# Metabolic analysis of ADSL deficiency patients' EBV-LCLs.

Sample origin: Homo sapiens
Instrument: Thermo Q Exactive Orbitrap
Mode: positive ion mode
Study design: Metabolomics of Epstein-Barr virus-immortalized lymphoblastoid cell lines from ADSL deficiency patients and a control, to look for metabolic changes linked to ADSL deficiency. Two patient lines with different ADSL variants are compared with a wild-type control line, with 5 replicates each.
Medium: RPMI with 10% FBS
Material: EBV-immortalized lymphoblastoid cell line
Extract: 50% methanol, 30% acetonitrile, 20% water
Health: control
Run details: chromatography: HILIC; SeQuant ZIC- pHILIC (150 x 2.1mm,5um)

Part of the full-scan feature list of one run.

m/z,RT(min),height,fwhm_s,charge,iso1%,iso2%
610.184,6.75,1.5e5,49,-,-,-
540.447,6.75,1.2e5,6,-,-,-
198.862,6.75,1.1e5,25,-,-,-
718.021,6.77,3.8e5,20,-,-,-
391.053,6.77,1.9e5,11,-,-,-
714.028,6.77,1.5e5,19,-,-,-
660.062,6.77,1.5e5,15,-,-,-
656.070,6.77,1.0e5,9,-,-,-
719.058,6.79,6.3e5,16,-,-,-
720.019,6.79,3.0e5,20,-,-,-
82.945,6.79,1.1e5,34,-,-,-
351.991,6.79,1.0e5,10,-,-,-
284.099,6.81,4.5e5,15,-,-,-
707.075,6.81,3.4e5,15,-,-,-
448.051,6.81,2.6e5,14,-,-,-
98.984,6.81,2.3e5,10,-,-,-
205.108,6.81,1.9e5,103,-,-,-
722.016,6.81,1.7e5,18,-,-,-
554.057,6.81,1.4e5,10,-,-,-
212.127,6.81,1.2e5,23,-,-,-
450.048,6.81,1.0e5,11,-,-,-
504.012,6.81,9.5e4,10,-,-,-
609.056,6.81,9.4e4,7,-,-,-
499.057,6.83,4.3e5,18,-,-,-
338.050,6.83,4.2e5,15,-,-,-
444.056,6.83,3.6e5,16,-,-,-
497.060,6.83,3.2e5,16,-,-,-
716.024,6.83,3.0e5,20,-,-,-
370.164,6.83,2.0e5,24,-,-,-
336.053,6.83,1.9e5,14,-,-,-
503.051,6.83,1.9e5,15,-,-,-
179.041,6.83,1.6e5,10,-,-,-
393.050,6.83,1.6e5,15,-,-,-
177.043,6.83,1.5e5,11,-,-,-
95.024,6.83,1.4e5,29,-,-,-
552.060,6.83,1.3e5,16,-,-,-
605.063,6.83,1.3e5,10,-,-,-
283.050,6.83,1.0e5,9,-,-,-
212.062,6.83,9.6e4,15,-,-,-
88.076,6.85,9.4e5,9,-,-,-
721.054,6.85,1.9e5,15,-,-,-
342.044,6.85,1.8e5,14,-,-,-
166.086,6.85,1.6e5,39,-,-,-
442.059,6.85,1.4e5,11,-,-,-
285.047,6.85,1.3e5,11,-,-,-
658.066,6.85,1.2e5,11,-,-,-
553.058,6.85,1.1e5,6,-,-,-
607.059,6.85,1.1e5,16,-,-,-
158.096,6.85,9.9e4,14,-,-,-
603.065,6.85,9.0e4,9,-,-,-
446.053,6.87,3.9e5,16,-,-,-
340.047,6.87,3.5e5,16,-,-,-
255.101,6.87,3.3e5,19,-,-,-
501.054,6.87,3.0e5,16,-,-,-
152.057,6.87,2.5e5,15,-,-,-
198.011,6.87,2.1e5,20,-,-,-
199.108,6.87,1.6e5,26,-,-,-
495.063,6.87,1.1e5,15,-,-,-
212.081,6.89,1.3e5,14,-,-,-
662.060,6.89,1.3e5,12,-,-,-
287.044,6.89,9.1e4,9,-,-,-
181.097,6.89,8.1e4,17,-,-,-
296.150,6.91,8.6e4,19,-,-,-
193.134,6.94,1.7e5,20,-,-,-
156.984,6.94,1.1e5,16,-,-,-
212.087,6.96,2.1e5,14,-,-,-
283.175,6.96,7.9e4,40,-,-,-
212.106,6.98,2.5e5,24,-,-,-
272.150,6.98,1.8e5,166,-,-,-
160.108,6.98,1.4e5,16,-,-,-
130.050,6.98,1.0e5,26,-,-,-
483.409,6.98,9.2e4,18,-,-,-
124.092,6.98,8.0e4,15,-,-,-
199.071,7.00,2.4e5,14,-,-,-
228.123,7.00,1.4e5,35,-,-,-
229.141,7.00,1.4e5,47,-,-,-
174.033,7.00,1.2e5,13,-,-,-
212.109,7.00,9.0e4,26,-,-,-
262.144,7.00,8.7e4,31,-,-,-
182.092,7.00,8.3e4,15,-,-,-
141.113,7.02,8.9e5,14,-,-,-
146.081,7.02,3.5e5,24,-,-,-
282.120,7.02,2.6e5,26,-,-,-
292.036,7.02,2.3e5,15,-,-,-
250.988,7.02,1.7e5,13,-,-,-
349.994,7.02,1.3e5,13,-,-,-
144.066,7.02,9.2e4,26,-,-,-
123.055,7.04,3.9e5,66,-,-,-
280.166,7.04,2.0e5,15,-,-,-
342.202,7.04,1.8e5,13,-,-,-
298.097,7.04,1.1e5,14,-,-,-
244.118,7.04,1.1e5,31,-,-,-
190.050,7.04,1.0e5,24,-,-,-
174.076,7.04,8.8e4,20,-,-,-
442.071,7.04,8.4e4,11,-,-,-
444.069,7.04,8.4e4,5,-,-,-
333.189,7.04,8.1e4,40,-,-,-
98.984,7.06,2.5e5,14,-,-,-
257.149,7.06,2.4e5,170,-,-,-
270.181,7.06,2.2e5,18,-,-,-
408.368,7.06,1.9e5,166,1,33,-
354.202,7.06,1.6e5,8,-,-,-
306.181,7.06,1.2e5,26,-,-,-
196.865,7.06,1.1e5,14,-,-,-
141.066,7.06,1.1e5,47,-,-,-
126.091,7.06,9.9e4,48,-,-,-
167.107,7.06,9.9e4,36,-,-,-
220.118,7.06,8.3e4,15,-,-,-
143.075,7.06,7.8e4,6,-,-,-
261.121,7.08,5.2e5,15,-,-,-
112.076,7.08,1.1e5,28,-,-,-
140.071,7.08,9.3e4,25,-,-,-
109.076,7.10,1.1e5,71,-,-,-
264.159,7.10,8.1e4,31,-,-,-
139.050,7.12,1.4e5,23,-,-,-
235.154,7.12,1.1e5,31,-,-,-
100.039,7.12,8.3e4,15,-,-,-
205.118,7.12,8.3e4,9,-,-,-
224.186,7.15,8.4e4,19,-,-,-
249.135,7.17,3.1e5,169,-,-,-
203.053,7.17,1.7e5,18,-,-,-
190.127,7.17,1.2e5,37,-,-,-
212.128,7.17,9.7e4,13,-,-,-
225.123,7.17,9.2e4,24,-,-,-
168.102,7.17,9.1e4,20,-,-,-
237.123,7.17,8.6e4,20,-,-,-
365.207,7.17,8.2e4,29,-,-,-
122.076,7.19,2.6e5,10,-,-,-
354.285,7.19,1.6e5,120,-,-,-
200.201,7.19,1.3e5,20,-,-,-
229.155,7.19,1.2e5,31,-,-,-
144.079,7.19,1.1e5,20,-,-,-
220.182,7.19,9.5e4,21,-,-,-
337.177,7.19,8.4e4,34,-,-,-
143.087,7.21,9.9e4,18,-,-,-
223.108,7.25,1.6e5,24,-,-,-
295.166,7.25,1.5e5,40,-,-,-
131.118,7.25,9.3e4,18,-,-,-
252.189,7.25,8.6e4,13,-,-,-
200.059,7.27,1.0e5,24,-,-,-
212.063,7.27,9.0e4,8,-,-,-
153.066,7.27,8.7e4,9,-,-,-
128.071,7.29,6.9e5,28,-,-,-
123.044,7.29,2.9e5,20,-,-,-
90.055,7.29,1.3e5,9,-,-,-
256.175,7.29,1.2e5,39,-,-,-
232.127,7.29,1.1e5,20,-,-,-
226.045,7.31,2.5e5,19,-,-,-
119.049,7.31,2.2e5,18,-,-,-
208.128,7.31,2.0e5,157,-,-,-
167.082,7.31,1.6e5,50,-,-,-
254.123,7.31,1.1e5,18,-,-,-
150.128,7.31,8.0e4,36,-,-,-
151.033,7.33,1.4e5,130,-,-,-
159.076,7.33,9.1e4,14,-,-,-
122.077,7.36,3.3e5,20,-,-,-
147.044,7.36,2.2e5,18,-,-,-
248.027,7.36,2.2e5,18,-,-,-
380.337,7.36,1.7e5,120,-,-,-
336.311,7.36,1.0e5,59,-,-,-
122.089,7.36,9.9e4,18,-,-,-
112.120,7.36,7.9e4,9,-,-,-
86.096,7.38,3.6e5,11,-,-,-
102.091,7.38,3.5e5,45,-,-,-
122.086,7.38,3.5e5,20,-,-,-
122.078,7.38,3.2e5,14,-,-,-
215.125,7.38,2.9e5,15,-,-,-
142.086,7.38,1.8e5,155,-,-,-
191.093,7.38,1.8e5,144,-,-,-
406.203,7.38,1.1e5,128,-,-,-
191.082,7.40,1.0e5,49,-,-,-
537.166,7.40,9.1e4,25,-,-,-
209.154,7.40,9.1e4,11,-,-,-
140.070,7.42,8.7e4,8,-,-,-
468.390,7.44,1.8e5,132,-,-,-
162.054,7.44,1.1e5,18,-,-,-
115.095,7.44,9.8e4,8,-,-,-
162.128,7.44,8.1e4,29,-,-,-
150.091,7.44,8.0e4,28,-,-,-
162.105,7.46,6.3e5,15,-,-,-
162.118,7.46,4.8e5,20,-,-,-
271.166,7.46,2.0e5,146,-,-,-
162.057,7.46,1.9e5,21,-,-,-
123.092,7.46,1.9e5,105,-,-,-
162.086,7.46,1.3e5,11,-,-,-
162.136,7.46,1.2e5,10,-,-,-
98.984,7.48,2.6e5,19,-,-,-
162.090,7.48,2.5e5,14,-,-,-
162.124,7.48,1.9e5,14,-,-,-
162.170,7.48,1.8e5,9,-,-,-
401.247,7.48,1.0e5,38,-,-,-
149.071,7.48,8.5e4,26,-,-,-
172.170,7.48,8.2e4,8,-,-,-
144.065,7.50,1.3e5,11,-,-,-
204.123,7.50,1.1e5,37,-,-,-
395.356,7.50,1.1e5,15,-,-,-
163.110,7.52,4.1e5,20,-,-,-
338.161,7.52,1.1e5,8,-,-,-
164.116,7.54,5.0e5,23,-,-,-
313.176,7.54,2.9e5,175,-,-,-
